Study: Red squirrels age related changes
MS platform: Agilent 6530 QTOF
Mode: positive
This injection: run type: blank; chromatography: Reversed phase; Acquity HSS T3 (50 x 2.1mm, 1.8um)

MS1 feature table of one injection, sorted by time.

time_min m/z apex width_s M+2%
24.06 749.036 8.7e3 2 -
24.06 379.250 4.2e3 5 -
24.06 399.763 4.1e3 7 -
24.06 758.022 3.9e3 4 -
24.06 741.535 3.7e3 9 -
24.06 759.022 3.5e3 3 -
24.07 400.765 1.7e4 7 -
24.07 380.251 1.4e4 7 -
24.07 798.507 1.1e4 4 -
24.07 732.033 9.7e3 5 -
24.07 401.763 8.9e3 7 -
24.07 381.250 6.6e3 7 -
24.07 776.578 4.8e3 5 -
24.07 397.264 3.8e3 7 -
24.07 731.033 3.3e3 5 -
24.07 792.553 6.3e3 5 -
24.07 728.030 3.6e3 6 -
24.07 402.262 3.5e3 3 -
24.09 184.073 3.3e3 5 -
24.12 798.501 7.7e3 5 -
24.12 761.033 9.1e3 4 -
24.12 831.570 8.2e3 6 -
24.12 770.022 4.1e3 6 -
24.12 771.025 3.7e3 4 -
24.12 379.254 3.0e3 6 -
24.13 409.754 1.4e4 4 -
24.13 852.550 5.2e3 5 28
24.13 764.039 3.5e3 6 -
24.14 478.330 7.9e3 5 -
24.14 787.528 5.8e3 5 -
24.14 591.264 4.5e3 5 -
24.14 750.040 3.0e3 4 -
24.15 397.755 1.5e4 5 -
24.15 790.535 1.5e4 4 -
24.15 403.756 3.3e3 4 -
24.17 422.762 1.9e4 3 -
24.17 372.748 7.7e3 3 -
24.17 774.043 5.0e3 4 -
24.17 800.530 4.0e3 5 -
24.17 779.028 3.2e3 3 -
